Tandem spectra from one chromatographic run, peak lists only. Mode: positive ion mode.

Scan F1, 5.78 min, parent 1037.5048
586.2534;1
657.2902;1
1009.4984;1
1037.4919;100

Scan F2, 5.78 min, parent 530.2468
70.0645;6
136.0738;14
246.0956;6
519.2500;15
519.7508;9
530.2402;100

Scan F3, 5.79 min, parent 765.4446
112.0854;3
122.0695;15
139.0951;2
169.0944;3
195.1090;2
266.1467;6
268.1625;3
337.2199;3
365.2130;9
387.9354;3
389.9335;8
391.9308;5
496.2531;6
626.3643;3
723.4174;2
737.4420;3
748.4102;3
765.4346;100

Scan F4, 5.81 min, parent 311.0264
121.0606;7
122.0684;18
143.9412;10
145.9388;10
148.0836;11
171.9353;95
173.9330;100
188.9613;10
190.9594;9
199.0930;8
216.0423;6
217.1147;7
229.1141;14
231.1299;14
241.1140;21
243.1298;10
258.1402;7
260.1559;9

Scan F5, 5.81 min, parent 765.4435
112.0848;19
122.0687;76
169.0934;21
195.1082;17
266.1442;63
268.1600;41
337.2164;36
365.2104;100
366.2133;18
389.9305;40
391.9278;26
399.1981;28
496.2483;53
609.3297;22
626.3563;27
723.4050;25
737.4358;40
748.4044;33

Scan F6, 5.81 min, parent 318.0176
110.0684;6
120.0530;8
122.0684;24
136.0475;12
137.0550;5
137.0789;7
143.9412;10
145.9391;10
153.0732;11
160.0832;5
171.9352;100
173.9332;91
174.9362;5
175.0930;5
188.9614;8
190.9597;7
245.1103;5
251.8420;6

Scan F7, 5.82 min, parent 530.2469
70.0642;35
136.0720;100
519.2460;65
519.7488;50

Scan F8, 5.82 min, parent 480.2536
70.0643;100
110.0688;96
112.0842;29
125.0681;32
126.0636;30
159.0877;68
162.0991;27
171.9358;42
173.9335;44
177.0742;24
207.1199;37
235.1148;26
256.1384;50
284.1335;47
326.1537;32
343.1805;31
466.2476;86
466.7477;40

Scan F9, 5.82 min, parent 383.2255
70.0637;11
72.0795;14
80.0481;11
86.0944;4
104.0504;15
110.0688;19
112.0846;6
122.0684;100
139.0947;10
169.0930;6
171.9352;29
173.9334;26
249.8443;6
251.8426;5
253.1607;9
333.6825;5
334.6917;8
369.2213;5

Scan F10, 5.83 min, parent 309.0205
121.0605;5
122.0683;13
143.9409;9
145.9391;7
148.0833;8
171.9351;100
172.9385;5
173.9331;69
188.9614;10
190.9591;7
201.1086;6
216.0429;8
217.1146;5
229.1147;10
231.1302;14
241.1140;15
243.1295;12
260.1562;10

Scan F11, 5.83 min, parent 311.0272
122.0678;16
143.9401;9
145.9380;10
148.0828;12
171.9342;100
172.9376;6
173.9321;96
174.9353;6
188.9603;9
190.9581;8
201.1078;10
216.0422;7
217.0433;8
229.1129;8
231.1287;17
241.1129;12
243.1284;17
260.1544;12

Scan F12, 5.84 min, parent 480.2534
70.0636;100
110.0686;66
112.0835;30
125.0684;18
130.0615;26
159.0865;51
162.0979;32
166.0564;22
171.9353;27
173.9309;29
207.1188;26
235.1117;23
256.1373;30
284.1312;37
314.1559;19
326.1518;31
466.2433;63
466.7468;31

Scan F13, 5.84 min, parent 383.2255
70.0635;22
72.0791;22
80.0472;8
86.0941;9
104.0501;30
110.0683;15
112.0836;11
115.0832;7
122.0676;100
139.0935;8
169.0923;8
171.9345;38
173.9324;39
217.1305;8
253.1585;14
333.6814;9
334.6900;11
369.2182;11

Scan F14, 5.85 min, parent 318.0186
110.0684;5
120.0518;5
122.0679;21
136.0469;8
137.0539;5
137.0778;7
143.9402;11
145.9376;10
153.0728;11
171.9342;100
172.9372;6
173.9322;90
174.9348;5
188.9608;8
190.9578;7
245.1078;5
257.1076;5
262.1330;5

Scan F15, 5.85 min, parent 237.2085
96.0784;100
136.1080;91

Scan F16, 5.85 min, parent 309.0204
122.0679;11
143.9398;10
145.9379;8
148.0826;9
171.9341;100
173.9320;70
188.9601;9
189.1075;5
190.9582;8
201.1077;8
215.0980;4
216.0434;10
217.0428;6
229.1130;8
231.1288;17
241.1128;11
243.1285;14
260.1547;13

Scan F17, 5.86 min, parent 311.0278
122.0676;15
143.9401;10
145.9380;12
148.0827;13
171.9341;100
172.9377;6
173.9321;99
174.9352;6
188.9602;9
190.9581;8
201.1078;11
216.0430;8
217.0432;9
229.1131;7
231.1289;19
241.1128;9
243.1286;19
260.1545;14

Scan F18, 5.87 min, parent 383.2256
70.0634;82
72.0791;71
86.0944;34
104.0502;89
110.0684;22
112.0839;31
115.0836;22
122.0677;100
141.0982;23
169.0923;38
171.9341;73
173.9322;98
217.1308;29
253.1585;69
333.6823;33
334.6890;37
335.1907;17
369.2172;39

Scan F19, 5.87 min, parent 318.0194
110.0683;5
120.0521;9
122.0678;18
136.0467;9
137.0539;7
137.0780;8
138.0621;5
143.9403;11
145.9375;10
148.0825;5
153.0726;6
171.9342;100
172.9379;5
173.9322;91
188.9604;8
190.9585;8
245.1076;7
257.1075;6

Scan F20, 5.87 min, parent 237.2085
96.0785;100
136.1073;72
163.0675;90

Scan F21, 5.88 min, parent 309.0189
122.0677;9
143.9399;10
145.9379;7
148.0825;10
171.9341;100
172.9371;5
173.9320;71
188.9603;9
190.9583;6
201.1076;7
216.0431;10
229.1133;7
231.1288;14
239.0971;6
241.1129;9
243.1284;14
256.1232;5
260.1543;12

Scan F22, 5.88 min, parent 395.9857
86.0941;38
111.0886;5
128.1144;26
129.0984;5
145.1404;100
146.1435;6
171.9344;6
173.9321;7
249.8432;4
251.8405;8
253.8378;4
393.9761;34
394.2057;10

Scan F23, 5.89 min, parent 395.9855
86.0943;51
111.0887;6
112.0728;3
128.1148;31
129.0992;4
145.1407;100
146.1434;7
171.9347;4
173.9324;5
249.8434;3
251.8408;8
253.8384;4
393.9770;30
394.2064;11

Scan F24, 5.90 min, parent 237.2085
96.0785;100

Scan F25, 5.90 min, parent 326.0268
122.0678;10
138.0624;7
143.9409;8
145.9380;9
171.9344;100
172.9379;6
173.9322;95
174.9359;6
188.9606;10
190.9583;9
215.0979;7
216.0440;9
217.0437;13
227.0979;6
231.1284;8
241.1131;9
243.1287;10
260.1544;7

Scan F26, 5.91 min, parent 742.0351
120.0518;26
122.0681;98
137.0783;81
239.0983;21
243.0483;61
244.0541;25
245.0632;79
260.0748;28
308.0073;20
310.0184;24
312.0197;26
352.1089;36
364.1091;60
381.1359;100
431.0018;22
433.0129;30
435.0154;29
740.0168;96

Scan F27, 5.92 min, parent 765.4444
112.0842;27
169.0929;21
266.1430;68
268.1588;42
337.2151;42
365.2091;100
366.2125;19
399.1961;27
496.2468;65
581.3341;19
609.3293;30
626.3538;37
720.4059;25
723.4046;32
737.4313;54
738.4353;22
748.3997;44
749.4023;20

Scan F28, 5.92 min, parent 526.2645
70.0638;28
119.0466;7
120.0772;6
136.0721;100
137.0757;11
173.9321;6
217.1279;16
237.1186;10
265.1119;6
324.0012;18
325.9993;24
394.1991;14
444.7220;14
445.2220;6
512.2555;17
512.7581;8
517.2460;25
517.7476;16

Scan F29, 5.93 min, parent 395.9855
86.0946;40
111.0890;7
112.0729;4
128.1149;26
129.0993;5
145.1409;100
146.1436;6
171.9352;7
173.9321;9
249.8429;5
251.8412;8
253.8396;5
393.9776;33
394.2070;29

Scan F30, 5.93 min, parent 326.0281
122.0682;10
143.9405;9
145.9384;8
171.9346;100
172.9379;5
173.9324;94
174.9354;6
188.9608;10
190.9590;7
215.0979;6
216.0438;8
217.0436;6
227.0983;6
229.1137;5
231.1289;8
241.1134;9
243.1290;6
260.1548;5

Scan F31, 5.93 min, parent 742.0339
120.0526;31
122.0681;79
137.0787;100
227.0977;21
243.0482;49
244.0557;28
245.0637;84
260.0750;24
262.0903;18
308.0066;23
322.0892;20
352.1105;24
364.1102;41
381.1357;74
407.1140;22
433.0161;29
435.0177;31
740.0181;84

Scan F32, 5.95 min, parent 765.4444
70.0636;20
112.0839;26
169.0923;23
266.1424;67
268.1579;44
337.2142;42
365.2082;100
366.2116;19
399.1954;28
468.2515;19
496.2455;65
609.3274;31
626.3531;37
720.4039;23
723.4034;31
737.4297;50
738.4325;20
748.3987;41

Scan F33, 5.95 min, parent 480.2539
70.0637;100
110.0682;62
112.0839;21
125.0675;25
130.0614;19
159.0870;41
162.0976;27
166.0564;13
207.1183;27
235.1123;22
256.1371;22
284.1313;31
314.1555;13
326.1520;23
343.1779;18
466.2432;68
466.7451;34
467.2466;10

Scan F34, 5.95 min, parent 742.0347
120.0519;30
122.0678;54
137.0782;100
227.0974;14
243.0473;43
244.0547;21
245.0633;87
262.0890;15
308.0054;26
310.0044;26
312.0190;14
322.0882;18
352.1093;22
364.1087;35
381.1344;59
433.0156;30
435.0154;25
740.0151;69

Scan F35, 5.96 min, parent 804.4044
110.0680;18
217.1276;14
245.1218;28
310.1324;48
350.1365;31
419.1920;64
420.1945;14
447.1872;100
448.1878;25
544.2385;12
663.3064;30
691.3015;35
692.3052;15
776.3859;30
777.3920;14

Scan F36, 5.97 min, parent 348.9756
110.0678;6
121.0592;9
122.0676;17
143.9401;10
145.9385;9
163.0675;8
171.9342;99
172.9366;7
173.9321;100
188.9607;10
190.9582;8
215.0965;7
217.1135;6
229.1136;14
241.1124;13
249.8433;9
251.8403;17
253.8381;9

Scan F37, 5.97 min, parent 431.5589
120.0524;9
122.0676;27
134.0675;100
137.0784;17
151.0573;11
151.0934;17
171.9340;62
173.9321;51
188.9603;9
190.9589;9
217.0672;9
227.0973;8
239.0969;14
243.0956;12
246.0919;40
337.0706;8
399.9294;17
401.9272;22

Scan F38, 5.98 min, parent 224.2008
96.0775;100

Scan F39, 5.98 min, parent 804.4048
110.0676;18
217.1259;20
235.1115;13
245.1206;43
310.1293;47
350.1349;25
419.1906;68
420.1935;12
447.1847;100
448.1880;25
544.2345;14
663.3040;27
664.3093;13
691.2979;34
692.3030;12
776.3841;24
777.3892;17

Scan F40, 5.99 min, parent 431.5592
122.0672;21
134.0667;100
137.0778;14
151.0925;26
171.9337;48
173.9316;46
185.0918;10
188.9597;11
190.9570;10
217.0643;7
227.0960;9
238.0889;12
239.0960;12
246.0908;32
337.0703;8
338.0700;8
399.9279;13
401.9248;25

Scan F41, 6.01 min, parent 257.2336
72.0786;54
97.0730;23
114.0983;71
127.1072;69
144.1332;22
197.1940;28
198.1786;100
240.1983;52

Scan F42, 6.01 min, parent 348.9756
121.0588;14
122.0674;9
145.9367;9
146.0658;10
171.9330;98
173.9309;100
187.0907;9
188.9589;8
190.9576;9
199.0910;12
215.0343;10
217.1109;13
229.1117;23
241.1108;27
249.8410;14
251.8387;27
253.8369;15
258.1367;8

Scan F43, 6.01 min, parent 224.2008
96.0774;100

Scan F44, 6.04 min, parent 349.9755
115.0585;11
121.0588;23
146.0656;11
171.9325;100
173.9306;90
188.9583;14
190.9563;11
199.0907;14
215.0340;13
216.0335;11
217.1105;17
229.1108;32
241.1106;36
249.8402;19
251.8384;35
253.8365;18
254.9876;11
258.1366;13

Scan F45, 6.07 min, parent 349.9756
115.0591;13
121.0589;32
146.0660;13
171.9328;91
173.9304;100
175.0914;12
188.9586;16
190.9568;15
199.0904;15
215.0340;12
216.0336;16
217.1113;22
229.1110;41
241.1111;47
249.8404;23
251.8386;47
253.8365;23
258.1372;15

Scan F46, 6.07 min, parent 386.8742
80.0469;8
96.0522;100
97.0561;4
103.0510;4
110.0672;15
122.0667;80
123.0697;4
138.0611;19
139.0927;8
171.9333;11
173.9305;12
211.9500;4
249.8411;8
251.8385;12
253.8364;4
259.9594;14
292.8645;6
304.8628;5

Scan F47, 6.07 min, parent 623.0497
84.0528;6
122.0669;6
148.0813;100
149.0844;11
160.0811;25
161.0822;3
177.1070;5
201.1063;5
214.1001;3
218.1318;5
231.1268;6
243.1266;8
248.1532;6
260.1524;8
277.1780;5
450.1021;5
620.0323;7
621.0282;61

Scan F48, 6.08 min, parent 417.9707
110.0671;26
120.0766;3
138.0967;4
167.1227;100
168.1257;9
169.1384;18
171.9327;5
173.9307;4
415.9564;4

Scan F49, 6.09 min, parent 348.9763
115.0593;18
121.0589;35
134.0665;16
171.9329;100
173.9308;100
175.0913;16
188.9592;16
190.9565;16
199.0906;19
216.0342;16
217.1116;27
229.1113;46
241.1107;60
249.8406;32
251.8383;62
253.8361;27
254.9878;16
258.1367;20

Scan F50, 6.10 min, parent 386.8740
80.0469;6
96.0524;100
97.0559;5
110.0676;12
122.0669;49
138.0613;19
139.0925;4
171.9328;10
173.9311;8
211.9504;3
249.8413;5
251.8384;9
259.9597;7
292.8634;5
304.8637;4

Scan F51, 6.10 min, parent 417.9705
110.0674;24
120.0764;5
138.0970;4
167.1232;100
168.1259;8
169.1389;12
171.9332;4
173.9308;5
251.8389;3
415.9580;4

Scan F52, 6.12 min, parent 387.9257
80.0470;7
96.0525;100
97.0559;5
110.0673;15
122.0670;73
123.0693;4
138.0615;16
139.0928;8
171.9334;11
173.9308;12
211.9499;3
249.8413;7
251.8391;11
253.8380;5
259.9606;6
292.8648;5
304.8639;4
385.9115;18

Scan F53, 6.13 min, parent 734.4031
110.0675;100
201.0990;20
223.1476;52
229.0925;55
251.1419;76
304.1667;21
322.1759;38
342.1732;21
393.2118;28
451.2343;16
479.2297;23
592.3090;12

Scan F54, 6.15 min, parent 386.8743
80.0477;7
96.0533;100
97.0562;4
103.0518;5
110.0683;17
122.0680;55
138.0628;22
139.0938;6
171.9346;17
173.9324;17
211.9523;5
249.8433;9
251.8409;13
253.8392;5
259.9621;7
290.8691;4
292.8673;5
304.8669;4

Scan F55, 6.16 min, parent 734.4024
110.0683;100
122.0679;14
201.1012;17
215.0876;23
223.1502;51
229.0955;51
251.1435;76
257.1081;16
304.1701;24
322.1792;35
342.1764;22
364.2249;13
393.2146;28
410.1750;13
451.2376;13
479.2318;26
635.0141;19
637.0150;13

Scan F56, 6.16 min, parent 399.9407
103.0516;23
105.0671;16
110.0682;5
111.0763;4
118.0379;9
133.0611;10
136.0467;5
149.0785;13
153.0728;4
173.9322;4
182.9501;5
229.9527;16
244.9393;15
259.9624;100
321.0137;10
323.0115;8
371.8409;7
386.8637;78

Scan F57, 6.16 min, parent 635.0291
122.0680;23
172.0813;9
173.0667;9
189.0720;8
189.1083;10
198.0611;11
203.0874;18
215.0869;100
216.0901;10
232.1134;9
240.0816;8
245.1072;12
257.1076;43
274.1338;11
312.0196;9
445.0607;26
447.0591;23
633.0099;29

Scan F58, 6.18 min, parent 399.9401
103.0532;27
105.0688;18
110.0700;15
111.0778;10
118.0400;11
133.0629;12
149.0804;47
151.0958;13
182.9531;13
210.9476;13
229.9559;22
242.1008;10
244.9435;16
259.9662;100
321.0182;34
323.0159;23
386.8693;70
399.9358;75

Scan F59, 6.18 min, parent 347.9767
115.0619;19
121.0618;36
134.0695;15
146.0692;13
171.9368;100
173.9349;86
187.0954;15
188.9636;18
199.0951;21
215.0401;13
217.1168;27
229.1166;51
241.1168;56
249.8468;38
251.8445;61
253.8423;23
254.9934;16
258.1436;22

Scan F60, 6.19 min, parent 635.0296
122.0696;21
172.0852;9
187.0956;9
189.1109;11
198.0641;15
203.0902;22
215.0902;100
216.0927;12
232.1164;10
240.0853;10
245.1111;10
257.1116;47
274.1378;13
310.0259;9
445.0674;25
447.0659;27
633.0221;24
635.0225;49

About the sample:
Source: Axinella (sponge)
Method: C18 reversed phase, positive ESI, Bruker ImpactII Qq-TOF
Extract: dichloromethane-methanol (1:1)
Material: frozen sponge tissue
Setting: Solomon Islands
Data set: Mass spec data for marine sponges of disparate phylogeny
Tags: Marine sponge, Natural products
Accession: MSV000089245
